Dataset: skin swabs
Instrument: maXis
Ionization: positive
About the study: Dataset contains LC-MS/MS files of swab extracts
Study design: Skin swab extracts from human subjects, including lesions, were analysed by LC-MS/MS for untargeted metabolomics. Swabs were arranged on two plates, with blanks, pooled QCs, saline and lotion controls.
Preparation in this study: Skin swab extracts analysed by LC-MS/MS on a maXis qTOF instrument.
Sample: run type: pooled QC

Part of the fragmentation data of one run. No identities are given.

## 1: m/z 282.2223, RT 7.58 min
{85.099, 23%}, {129.091, 22%}, {198.858, 14%}, {235.238, 5%}, {240.263, 5%}, {259.898, 26%}, {263.866, 21%}, {280.231, 19%}, {282.224, 100%}

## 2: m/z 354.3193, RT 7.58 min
{80.945, 9%}, {99.065, 13%}, {113.082, 11%}, {147.085, 11%}, {295.279, 9%}, {313.297, 15%}, {331.302, 64%}, {332.302, 15%}, {336.305, 10%}, {354.317, 100%}

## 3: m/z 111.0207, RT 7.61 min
{87.010, 82%}, {98.006, 70%}, {111.018, 100%}

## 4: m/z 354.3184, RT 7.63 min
{101.059, 14%}, {131.087, 15%}, {160.128, 11%}, {295.274, 14%}, {295.298, 11%}, {313.290, 64%}, {314.302, 14%}, {331.307, 60%}, {332.304, 17%}, {354.318, 100%}

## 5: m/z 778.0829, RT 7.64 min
{173.009, 27%}, {449.969, 19%}, {518.280, 16%}, {685.258, 16%}, {693.989, 100%}, {696.015, 18%}, {726.475, 18%}, {731.557, 16%}, {776.010, 17%}, {778.089, 63%}

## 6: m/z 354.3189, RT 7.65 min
{99.064, 11%}, {113.077, 15%}, {140.089, 9%}, {223.185, 10%}, {285.167, 9%}, {313.297, 26%}, {331.302, 79%}, {332.315, 11%}, {349.306, 10%}, {354.319, 100%}

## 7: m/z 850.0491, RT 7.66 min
{140.054, 11%}, {319.934, 12%}, {340.927, 15%}, {460.990, 12%}, {606.986, 13%}, {675.983, 22%}, {808.008, 100%}, {809.008, 26%}, {846.806, 11%}, {850.051, 30%}

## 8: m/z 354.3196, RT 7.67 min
{89.041, 4%}, {93.037, 4%}, {96.922, 5%}, {99.061, 10%}, {131.084, 4%}, {313.290, 8%}, {331.305, 53%}, {332.305, 13%}, {333.301, 5%}, {354.317, 100%}

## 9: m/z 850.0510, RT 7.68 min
{236.955, 8%}, {339.957, 9%}, {451.951, 7%}, {500.993, 9%}, {583.978, 7%}, {675.988, 26%}, {676.981, 9%}, {807.999, 100%}, {809.003, 10%}, {850.060, 25%}

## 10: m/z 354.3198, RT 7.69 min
{99.061, 8%}, {103.074, 5%}, {131.090, 5%}, {141.172, 6%}, {143.088, 9%}, {313.298, 12%}, {331.262, 6%}, {331.305, 62%}, {332.302, 16%}, {354.315, 100%}

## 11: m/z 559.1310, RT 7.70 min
{284.049, 4%}, {285.010, 4%}, {302.102, 4%}, {357.075, 6%}, {373.102, 9%}, {374.103, 10%}, {375.093, 6%}, {474.351, 5%}, {532.208, 4%}, {559.130, 100%}

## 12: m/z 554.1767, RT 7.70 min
{207.034, 25%}, {223.064, 100%}, {225.063, 22%}, {250.967, 19%}, {266.996, 31%}, {283.048, 24%}, {355.069, 33%}, {356.071, 23%}, {371.108, 90%}, {373.103, 30%}

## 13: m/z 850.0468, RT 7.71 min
{264.072, 28%}, {270.923, 11%}, {279.925, 16%}, {314.846, 12%}, {563.962, 23%}, {675.967, 20%}, {807.947, 16%}, {807.996, 100%}, {808.999, 35%}, {850.041, 62%}

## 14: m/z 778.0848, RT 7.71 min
{225.944, 19%}, {297.945, 18%}, {481.939, 20%}, {490.058, 23%}, {512.753, 27%}, {693.981, 100%}, {722.879, 19%}, {736.049, 28%}, {737.060, 24%}, {763.543, 20%}

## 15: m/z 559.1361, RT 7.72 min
{211.007, 16%}, {218.060, 19%}, {268.916, 18%}, {282.052, 22%}, {286.012, 29%}, {358.079, 22%}, {412.274, 16%}, {481.915, 24%}, {506.093, 14%}, {559.131, 100%}

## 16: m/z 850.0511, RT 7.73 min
{348.970, 9%}, {451.981, 10%}, {561.968, 9%}, {583.994, 11%}, {655.970, 11%}, {675.979, 15%}, {808.001, 100%}, {808.993, 23%}, {809.044, 14%}, {850.046, 36%}

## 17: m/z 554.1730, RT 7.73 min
{207.030, 16%}, {223.062, 54%}, {224.092, 15%}, {226.904, 15%}, {235.107, 15%}, {267.002, 13%}, {355.070, 19%}, {371.101, 100%}, {374.097, 19%}, {551.630, 20%}

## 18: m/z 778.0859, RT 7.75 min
{228.118, 19%}, {297.932, 30%}, {357.945, 23%}, {390.944, 19%}, {409.949, 22%}, {680.983, 20%}, {693.985, 100%}, {695.018, 20%}, {716.346, 29%}, {736.107, 29%}

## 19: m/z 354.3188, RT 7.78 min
{99.065, 7%}, {101.042, 6%}, {103.064, 8%}, {113.080, 6%}, {147.083, 6%}, {295.285, 6%}, {313.298, 27%}, {314.290, 8%}, {331.301, 54%}, {354.318, 100%}

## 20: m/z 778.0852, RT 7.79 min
{133.978, 25%}, {247.992, 21%}, {375.318, 23%}, {541.973, 35%}, {557.968, 23%}, {561.976, 26%}, {693.986, 100%}, {694.988, 33%}, {736.038, 85%}, {778.092, 61%}

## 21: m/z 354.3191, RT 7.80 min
{95.017, 7%}, {99.060, 7%}, {113.079, 12%}, {121.068, 9%}, {140.140, 6%}, {313.296, 17%}, {314.291, 8%}, {331.301, 90%}, {332.301, 20%}, {354.318, 100%}

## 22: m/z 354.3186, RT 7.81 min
{75.032, 4%}, {99.061, 4%}, {117.074, 6%}, {141.110, 8%}, {295.277, 7%}, {313.291, 10%}, {314.296, 5%}, {331.304, 46%}, {332.311, 13%}, {354.318, 100%}

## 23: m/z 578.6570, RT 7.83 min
{286.012, 13%}, {298.346, 8%}, {353.292, 12%}, {540.931, 8%}, {575.385, 9%}, {578.657, 100%}

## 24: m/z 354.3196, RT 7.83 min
{99.061, 8%}, {113.080, 10%}, {127.092, 9%}, {152.088, 8%}, {295.286, 13%}, {313.289, 24%}, {314.290, 10%}, {331.304, 61%}, {332.308, 16%}, {354.319, 100%}

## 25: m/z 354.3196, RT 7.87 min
{101.041, 15%}, {113.078, 12%}, {117.074, 8%}, {313.294, 21%}, {314.299, 8%}, {331.302, 42%}, {332.303, 22%}, {336.302, 7%}, {349.313, 11%}, {354.320, 100%}

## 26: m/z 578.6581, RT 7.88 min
{242.286, 8%}, {247.981, 7%}, {280.047, 6%}, {293.149, 8%}, {297.323, 13%}, {298.348, 9%}, {326.385, 5%}, {327.762, 5%}, {560.936, 6%}, {578.659, 100%}

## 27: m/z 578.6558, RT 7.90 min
{165.112, 9%}, {193.045, 7%}, {298.345, 5%}, {321.877, 4%}, {326.379, 15%}, {342.759, 7%}, {391.812, 10%}, {478.755, 7%}, {490.768, 6%}, {578.654, 100%}

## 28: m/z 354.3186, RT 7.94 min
{77.004, 8%}, {101.042, 9%}, {113.077, 7%}, {147.083, 9%}, {311.282, 6%}, {313.289, 26%}, {331.301, 94%}, {333.304, 7%}, {336.303, 6%}, {354.317, 100%}

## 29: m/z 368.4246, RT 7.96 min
{82.943, 35%}, {101.074, 43%}, {156.933, 29%}, {202.999, 25%}, {300.838, 18%}, {324.150, 23%}, {333.349, 17%}, {366.268, 23%}, {368.420, 100%}

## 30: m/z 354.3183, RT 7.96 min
{75.026, 7%}, {77.008, 7%}, {99.064, 15%}, {101.042, 6%}, {131.089, 11%}, {228.225, 6%}, {313.290, 12%}, {331.302, 69%}, {332.314, 12%}, {354.318, 100%}

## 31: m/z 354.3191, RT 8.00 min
{77.007, 5%}, {99.064, 9%}, {114.083, 4%}, {147.083, 10%}, {208.225, 4%}, {313.293, 14%}, {331.303, 67%}, {332.302, 17%}, {336.312, 4%}, {354.319, 100%}

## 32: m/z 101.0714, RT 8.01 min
{76.935, 8%}, {101.070, 100%}

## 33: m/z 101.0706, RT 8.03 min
{100.078, 17%}, {100.114, 15%}, {101.072, 100%}

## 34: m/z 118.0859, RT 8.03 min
{116.980, 15%}, {118.086, 100%}, {118.173, 3%}, {118.412, 5%}

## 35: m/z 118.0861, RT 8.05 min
{117.072, 9%}, {117.958, 13%}, {118.087, 100%}, {118.113, 9%}

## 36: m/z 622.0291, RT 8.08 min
{254.917, 7%}, {267.935, 9%}, {269.952, 8%}, {309.962, 10%}, {334.933, 8%}, {354.912, 9%}, {394.001, 7%}, {456.118, 9%}, {540.004, 19%}, {622.033, 100%}

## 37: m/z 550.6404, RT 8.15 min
{168.937, 90%}, {198.181, 88%}, {212.809, 81%}, {234.188, 100%}, {256.142, 78%}, {298.345, 63%}, {322.960, 80%}, {361.918, 55%}, {395.777, 78%}, {471.981, 83%}

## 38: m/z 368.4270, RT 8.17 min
{83.013, 5%}, {177.168, 31%}, {211.066, 24%}, {215.859, 15%}, {302.843, 27%}, {324.967, 17%}, {350.291, 18%}, {366.374, 26%}, {368.426, 100%}

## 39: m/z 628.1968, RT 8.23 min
{223.062, 24%}, {266.997, 22%}, {281.053, 17%}, {297.079, 21%}, {299.059, 16%}, {355.070, 50%}, {356.075, 12%}, {371.101, 100%}, {372.099, 30%}, {445.118, 34%}

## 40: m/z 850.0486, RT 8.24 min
{245.934, 14%}, {359.951, 18%}, {563.951, 20%}, {579.664, 15%}, {655.971, 14%}, {675.981, 49%}, {696.028, 14%}, {807.998, 100%}, {809.007, 19%}, {850.059, 41%}

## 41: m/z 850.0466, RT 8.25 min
{227.926, 14%}, {299.915, 11%}, {307.996, 13%}, {429.952, 12%}, {431.962, 13%}, {563.966, 15%}, {676.000, 16%}, {807.998, 100%}, {809.019, 35%}, {850.036, 55%}

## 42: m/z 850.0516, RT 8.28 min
{216.949, 10%}, {239.966, 7%}, {249.885, 9%}, {282.083, 8%}, {319.925, 9%}, {359.961, 7%}, {544.852, 9%}, {807.998, 100%}, {809.004, 19%}, {850.049, 21%}

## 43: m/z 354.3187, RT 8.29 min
{99.061, 9%}, {101.040, 5%}, {129.073, 6%}, {131.090, 8%}, {146.108, 5%}, {295.282, 8%}, {313.291, 15%}, {331.301, 67%}, {332.305, 14%}, {354.318, 100%}

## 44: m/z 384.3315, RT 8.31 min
{203.996, 13%}, {224.981, 14%}, {295.913, 13%}, {338.334, 11%}, {366.324, 20%}, {384.328, 100%}

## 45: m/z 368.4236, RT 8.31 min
{80.949, 14%}, {101.060, 19%}, {146.913, 9%}, {192.124, 17%}, {214.171, 23%}, {238.047, 24%}, {244.844, 14%}, {352.312, 3%}, {368.429, 100%}

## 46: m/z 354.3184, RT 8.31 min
{97.044, 9%}, {113.078, 8%}, {113.095, 11%}, {251.273, 9%}, {266.226, 8%}, {295.280, 18%}, {313.294, 23%}, {331.305, 55%}, {336.303, 14%}, {354.317, 100%}

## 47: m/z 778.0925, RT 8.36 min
{164.079, 23%}, {214.954, 23%}, {281.173, 24%}, {315.943, 23%}, {390.018, 23%}, {446.122, 27%}, {469.981, 24%}, {480.012, 23%}, {693.992, 100%}, {778.093, 24%}

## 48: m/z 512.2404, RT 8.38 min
{179.987, 28%}, {241.986, 55%}, {242.989, 16%}, {259.998, 53%}, {354.115, 35%}, {355.126, 14%}, {372.124, 52%}, {373.138, 12%}, {393.294, 22%}, {512.244, 100%}

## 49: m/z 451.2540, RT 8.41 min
{80.946, 19%}, {82.943, 13%}, {187.155, 11%}, {211.148, 10%}, {233.152, 11%}, {266.755, 9%}, {389.786, 13%}, {393.296, 100%}, {394.295, 31%}, {413.258, 13%}

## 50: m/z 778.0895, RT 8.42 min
{198.863, 15%}, {282.063, 21%}, {393.288, 30%}, {541.959, 33%}, {561.969, 36%}, {565.042, 15%}, {693.991, 100%}, {736.030, 36%}, {737.043, 15%}, {770.816, 16%}

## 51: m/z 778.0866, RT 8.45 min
{337.948, 24%}, {374.066, 22%}, {408.011, 20%}, {559.617, 22%}, {561.964, 42%}, {693.997, 100%}, {696.003, 20%}, {736.050, 65%}, {775.807, 22%}, {778.078, 69%}

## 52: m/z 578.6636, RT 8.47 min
{182.027, 7%}, {299.346, 5%}, {310.957, 5%}, {311.078, 6%}, {326.380, 13%}, {326.738, 6%}, {347.724, 6%}, {537.372, 7%}, {541.411, 5%}, {578.655, 100%}

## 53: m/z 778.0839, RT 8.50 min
{243.942, 15%}, {287.978, 14%}, {429.952, 19%}, {561.972, 20%}, {587.544, 14%}, {617.184, 15%}, {693.980, 100%}, {695.001, 31%}, {736.032, 34%}, {778.088, 63%}

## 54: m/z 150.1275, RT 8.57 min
{109.035, 7%}, {119.084, 5%}, {150.130, 100%}

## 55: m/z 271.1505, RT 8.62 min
{248.880, 20%}, {271.152, 100%}

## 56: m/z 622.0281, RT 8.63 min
{191.914, 6%}, {196.865, 6%}, {249.932, 7%}, {267.942, 8%}, {287.953, 7%}, {290.939, 6%}, {373.145, 6%}, {393.973, 13%}, {540.004, 8%}, {622.032, 100%}

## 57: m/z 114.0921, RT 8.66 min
{113.073, 21%}, {113.236, 3%}, {113.965, 14%}, {114.093, 100%}

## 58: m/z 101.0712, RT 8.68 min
{100.112, 18%}, {101.072, 100%}, {101.341, 6%}

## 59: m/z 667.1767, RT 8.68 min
{149.048, 15%}, {283.018, 18%}, {285.014, 16%}, {341.022, 31%}, {355.067, 31%}, {359.024, 30%}, {429.088, 100%}, {430.092, 35%}, {431.094, 44%}, {618.744, 17%}

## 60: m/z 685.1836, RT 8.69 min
{223.061, 71%}, {281.052, 49%}, {341.025, 62%}, {355.063, 54%}, {357.076, 48%}, {371.108, 80%}, {373.095, 37%}, {429.091, 100%}, {445.124, 89%}, {446.113, 39%}

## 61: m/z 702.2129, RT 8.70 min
{223.063, 27%}, {255.213, 53%}, {281.052, 32%}, {285.008, 40%}, {341.021, 32%}, {355.070, 100%}, {371.103, 33%}, {373.099, 52%}, {445.120, 77%}, {446.116, 53%}

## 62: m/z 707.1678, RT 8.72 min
{233.176, 18%}, {250.991, 14%}, {295.159, 15%}, {352.026, 15%}, {374.103, 30%}, {375.079, 16%}, {429.078, 20%}, {431.093, 19%}, {489.426, 14%}, {707.165, 100%}

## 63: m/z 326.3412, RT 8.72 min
{83.086, 10%}, {99.127, 4%}, {211.057, 11%}, {243.893, 15%}, {261.131, 8%}, {262.886, 11%}, {284.988, 11%}, {289.284, 4%}, {308.182, 9%}, {326.343, 100%}

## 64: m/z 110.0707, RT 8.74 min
{90.510, 28%}, {99.513, 34%}, {99.688, 3%}, {99.717, 11%}, {110.069, 100%}

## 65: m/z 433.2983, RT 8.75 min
{150.023, 37%}, {179.000, 75%}, {192.977, 37%}, {198.015, 42%}, {199.976, 35%}, {264.228, 29%}, {265.074, 27%}, {337.172, 33%}, {371.324, 45%}, {433.295, 100%}

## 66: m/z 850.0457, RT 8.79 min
{288.000, 8%}, {310.313, 4%}, {323.217, 5%}, {341.026, 5%}, {360.938, 5%}, {492.721, 4%}, {583.971, 5%}, {676.984, 5%}, {808.002, 100%}, {809.003, 23%}

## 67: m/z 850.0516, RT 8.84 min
{256.970, 14%}, {319.938, 21%}, {409.947, 16%}, {446.122, 14%}, {583.979, 18%}, {675.977, 16%}, {808.000, 100%}, {809.001, 40%}, {828.743, 14%}, {850.050, 65%}

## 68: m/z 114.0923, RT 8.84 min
{114.092, 100%}

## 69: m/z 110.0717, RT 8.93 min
{99.511, 27%}, {110.069, 100%}

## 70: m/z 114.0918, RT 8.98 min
{114.089, 100%}, {114.108, 90%}

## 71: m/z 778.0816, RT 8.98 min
{165.948, 9%}, {337.950, 16%}, {441.312, 10%}, {561.969, 26%}, {675.984, 8%}, {693.993, 100%}, {694.995, 9%}, {736.037, 31%}, {738.035, 10%}, {778.088, 61%}

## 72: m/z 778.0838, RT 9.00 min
{243.948, 15%}, {279.189, 17%}, {342.021, 13%}, {409.938, 13%}, {499.852, 13%}, {562.981, 25%}, {693.985, 100%}, {694.993, 13%}, {736.034, 29%}, {778.083, 21%}

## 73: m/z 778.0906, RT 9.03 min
{156.951, 18%}, {194.940, 17%}, {335.742, 21%}, {416.043, 17%}, {429.942, 23%}, {693.992, 100%}, {695.008, 45%}, {736.033, 35%}, {740.785, 17%}, {778.094, 33%}

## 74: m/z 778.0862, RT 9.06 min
{281.049, 21%}, {355.066, 24%}, {356.073, 23%}, {371.102, 25%}, {441.291, 18%}, {561.966, 21%}, {693.990, 100%}, {695.006, 20%}, {736.026, 18%}, {778.081, 67%}

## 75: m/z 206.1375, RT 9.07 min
{103.073, 10%}, {135.963, 4%}, {145.972, 7%}, {165.091, 9%}, {165.112, 7%}, {188.134, 10%}, {189.106, 10%}, {206.141, 100%}

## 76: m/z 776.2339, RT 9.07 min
{223.066, 49%}, {281.051, 53%}, {355.071, 100%}, {356.075, 76%}, {359.029, 45%}, {371.100, 100%}, {372.095, 50%}, {445.122, 73%}, {446.127, 40%}, {693.994, 81%}

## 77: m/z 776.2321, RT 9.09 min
{223.065, 22%}, {267.000, 27%}, {281.049, 24%}, {355.069, 61%}, {356.070, 23%}, {371.103, 100%}, {372.101, 24%}, {445.122, 45%}, {503.108, 28%}, {776.226, 22%}

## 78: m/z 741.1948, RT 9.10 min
{239.095, 19%}, {281.051, 47%}, {299.061, 100%}, {300.063, 22%}, {355.066, 30%}, {415.041, 19%}, {429.087, 43%}, {430.089, 27%}, {503.106, 70%}, {504.107, 34%}

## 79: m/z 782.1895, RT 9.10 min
{282.052, 13%}, {285.008, 17%}, {355.066, 18%}, {373.091, 14%}, {374.098, 17%}, {431.087, 19%}, {432.086, 16%}, {447.113, 12%}, {448.123, 24%}, {782.189, 100%}

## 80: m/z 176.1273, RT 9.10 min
{120.907, 33%}, {153.942, 100%}

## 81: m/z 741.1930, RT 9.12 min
{167.056, 28%}, {237.053, 28%}, {299.061, 100%}, {326.981, 33%}, {341.021, 30%}, {397.819, 28%}, {415.039, 46%}, {504.097, 33%}, {506.092, 27%}, {615.970, 28%}

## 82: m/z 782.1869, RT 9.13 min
{168.055, 32%}, {293.023, 32%}, {357.077, 31%}, {371.116, 33%}, {372.102, 41%}, {693.995, 100%}, {746.242, 36%}, {779.099, 32%}, {780.231, 36%}, {782.182, 96%}

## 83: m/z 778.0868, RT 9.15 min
{215.971, 31%}, {225.070, 25%}, {267.993, 21%}, {281.048, 29%}, {297.083, 46%}, {299.061, 29%}, {371.103, 45%}, {693.993, 100%}, {736.030, 35%}, {778.079, 67%}

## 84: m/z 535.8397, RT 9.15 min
{273.799, 20%}, {281.293, 34%}, {282.276, 100%}, {299.308, 34%}, {318.791, 44%}, {363.797, 39%}, {471.796, 32%}, {489.798, 31%}, {512.818, 32%}, {533.450, 53%}

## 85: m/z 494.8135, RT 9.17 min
{144.112, 19%}, {246.813, 22%}, {316.782, 15%}, {318.794, 26%}, {363.781, 15%}, {453.777, 16%}, {471.811, 29%}, {475.404, 15%}, {489.808, 100%}, {493.242, 15%}

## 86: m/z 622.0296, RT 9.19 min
{198.863, 5%}, {206.974, 5%}, {228.123, 7%}, {269.936, 6%}, {274.939, 9%}, {289.950, 8%}, {331.954, 10%}, {415.975, 5%}, {477.991, 10%}, {622.032, 100%}

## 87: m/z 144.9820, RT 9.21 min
{103.087, 5%}, {103.954, 30%}, {121.967, 100%}, {122.970, 11%}, {131.936, 9%}, {131.959, 49%}, {133.961, 11%}, {144.981, 69%}

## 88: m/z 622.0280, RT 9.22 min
{164.966, 7%}, {208.969, 8%}, {226.107, 9%}, {229.914, 7%}, {349.962, 7%}, {359.176, 7%}, {366.409, 8%}, {475.981, 7%}, {540.006, 13%}, {622.028, 100%}

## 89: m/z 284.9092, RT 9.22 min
{116.974, 22%}, {126.965, 22%}, {215.891, 21%}, {217.881, 20%}, {232.872, 23%}, {243.886, 100%}, {256.886, 21%}, {257.157, 26%}, {261.888, 26%}, {283.036, 18%}

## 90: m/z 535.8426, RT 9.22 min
{274.801, 12%}, {282.279, 100%}, {363.790, 48%}, {381.799, 23%}, {406.802, 18%}, {408.797, 16%}, {471.794, 13%}, {487.804, 13%}, {489.811, 62%}, {533.469, 14%}

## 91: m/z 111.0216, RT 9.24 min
{100.010, 38%}, {109.018, 100%}

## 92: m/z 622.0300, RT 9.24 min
{155.065, 8%}, {312.922, 5%}, {335.156, 8%}, {352.949, 8%}, {391.958, 6%}, {393.966, 7%}, {477.985, 13%}, {540.006, 16%}, {571.457, 6%}, {622.029, 100%}

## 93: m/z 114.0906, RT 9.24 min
{114.031, 19%}, {114.092, 100%}, {114.495, 5%}

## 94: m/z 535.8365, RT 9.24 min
{274.799, 42%}, {282.282, 100%}, {299.304, 68%}, {318.791, 64%}, {365.787, 38%}, {407.358, 35%}, {408.792, 36%}, {471.796, 54%}, {489.807, 48%}, {519.540, 28%}

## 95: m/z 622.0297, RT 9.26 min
{125.136, 7%}, {139.110, 7%}, {180.875, 8%}, {228.898, 7%}, {290.929, 7%}, {393.967, 9%}, {455.986, 7%}, {477.992, 10%}, {554.844, 6%}, {622.033, 100%}

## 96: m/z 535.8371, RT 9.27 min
{246.810, 27%}, {281.301, 27%}, {282.278, 82%}, {283.286, 38%}, {318.792, 52%}, {363.797, 33%}, {453.786, 26%}, {471.795, 47%}, {472.803, 26%}, {489.812, 100%}

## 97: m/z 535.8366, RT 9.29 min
{271.802, 32%}, {273.795, 31%}, {282.280, 77%}, {318.792, 56%}, {408.800, 30%}, {426.794, 34%}, {453.782, 56%}, {471.798, 100%}, {489.803, 87%}, {512.817, 34%}

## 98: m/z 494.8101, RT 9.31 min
{172.861, 32%}, {273.796, 48%}, {274.796, 72%}, {289.787, 32%}, {318.789, 76%}, {320.801, 43%}, {408.787, 46%}, {471.870, 33%}, {472.783, 32%}, {489.798, 100%}

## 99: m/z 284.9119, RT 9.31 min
{205.195, 27%}, {215.881, 38%}, {217.867, 26%}, {220.863, 29%}, {228.127, 23%}, {241.098, 27%}, {243.884, 80%}, {245.882, 22%}, {261.900, 100%}, {262.892, 38%}

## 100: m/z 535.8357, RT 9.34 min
{282.277, 100%}, {299.307, 26%}, {363.792, 61%}, {407.797, 26%}, {408.781, 37%}, {426.806, 25%}, {453.786, 46%}, {471.797, 51%}, {489.809, 76%}, {512.829, 26%}

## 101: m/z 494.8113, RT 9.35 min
{161.869, 29%}, {190.872, 53%}, {246.810, 27%}, {274.804, 34%}, {290.798, 28%}, {293.107, 28%}, {318.789, 71%}, {351.081, 31%}, {471.764, 27%}, {489.805, 100%}

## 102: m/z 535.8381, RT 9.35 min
{274.807, 31%}, {282.278, 92%}, {318.792, 59%}, {363.789, 32%}, {408.788, 36%}, {426.791, 32%}, {453.782, 37%}, {471.792, 63%}, {472.801, 28%}, {489.812, 100%}

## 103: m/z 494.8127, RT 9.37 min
{168.081, 43%}, {290.801, 49%}, {318.792, 61%}, {363.784, 60%}, {408.779, 78%}, {426.793, 58%}, {453.784, 93%}, {471.795, 100%}, {489.812, 75%}, {492.818, 43%}

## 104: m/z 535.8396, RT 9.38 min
{172.863, 33%}, {246.804, 36%}, {282.280, 86%}, {299.304, 28%}, {318.791, 69%}, {408.791, 44%}, {453.788, 74%}, {471.794, 100%}, {488.818, 31%}, {489.806, 53%}

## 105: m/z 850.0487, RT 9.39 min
{289.997, 14%}, {319.922, 15%}, {400.931, 15%}, {445.107, 13%}, {448.977, 13%}, {465.338, 17%}, {563.969, 20%}, {807.997, 100%}, {809.008, 24%}, {850.042, 69%}

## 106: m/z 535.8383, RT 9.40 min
{274.803, 34%}, {282.278, 100%}, {318.791, 54%}, {363.789, 57%}, {379.788, 22%}, {408.791, 15%}, {453.787, 14%}, {471.798, 56%}, {489.809, 19%}, {490.819, 16%}

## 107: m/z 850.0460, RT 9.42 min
{191.004, 7%}, {309.931, 8%}, {330.970, 9%}, {337.125, 7%}, {444.822, 8%}, {685.435, 9%}, {687.969, 8%}, {808.004, 100%}, {808.991, 21%}, {850.041, 41%}

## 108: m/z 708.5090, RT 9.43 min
{327.086, 47%}, {439.195, 62%}, {440.211, 36%}, {495.266, 100%}, {551.333, 38%}, {579.984, 46%}, {607.389, 49%}, {663.457, 84%}, {664.459, 39%}, {708.511, 96%}

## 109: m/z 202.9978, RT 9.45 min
{143.969, 85%}, {156.993, 40%}, {161.974, 37%}, {175.112, 43%}, {179.977, 39%}, {184.099, 45%}, {186.106, 54%}, {189.981, 41%}, {197.992, 100%}, {201.102, 63%}

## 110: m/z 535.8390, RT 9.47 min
{274.801, 30%}, {281.298, 44%}, {282.278, 100%}, {318.798, 45%}, {363.786, 89%}, {408.791, 49%}, {426.792, 30%}, {471.794, 42%}, {489.804, 79%}, {512.818, 29%}

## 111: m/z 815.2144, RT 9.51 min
{209.028, 17%}, {221.087, 37%}, {239.095, 18%}, {281.052, 32%}, {283.052, 15%}, {299.064, 19%}, {355.070, 100%}, {356.072, 38%}, {415.036, 18%}, {431.093, 18%}

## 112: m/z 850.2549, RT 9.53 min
{297.083, 23%}, {299.064, 30%}, {341.013, 20%}, {355.067, 68%}, {356.068, 24%}, {371.100, 100%}, {372.104, 27%}, {445.121, 44%}, {446.120, 23%}, {807.997, 41%}

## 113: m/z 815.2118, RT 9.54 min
{225.041, 22%}, {239.093, 34%}, {255.025, 23%}, {281.050, 29%}, {285.002, 24%}, {300.066, 21%}, {355.068, 100%}, {358.061, 21%}, {400.991, 22%}, {503.109, 24%}

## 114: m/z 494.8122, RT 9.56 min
{273.796, 61%}, {274.801, 38%}, {318.793, 76%}, {408.787, 27%}, {452.954, 28%}, {453.792, 47%}, {471.795, 100%}, {472.801, 36%}, {489.808, 95%}, {491.805, 33%}

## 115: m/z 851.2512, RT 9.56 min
{223.068, 22%}, {341.026, 15%}, {355.068, 57%}, {371.095, 41%}, {445.124, 28%}, {519.145, 18%}, {675.990, 19%}, {808.001, 100%}, {808.056, 24%}, {809.004, 18%}

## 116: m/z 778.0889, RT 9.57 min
{355.079, 18%}, {429.085, 14%}, {448.121, 19%}, {502.983, 15%}, {693.990, 100%}, {694.967, 12%}, {695.015, 14%}, {736.042, 35%}, {736.472, 12%}, {776.060, 13%}

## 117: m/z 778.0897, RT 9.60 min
{231.221, 12%}, {522.967, 15%}, {561.958, 19%}, {609.992, 14%}, {693.996, 100%}, {694.080, 14%}, {695.041, 14%}, {736.046, 17%}, {744.147, 13%}, {778.084, 45%}

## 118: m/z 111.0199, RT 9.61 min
{100.013, 100%}
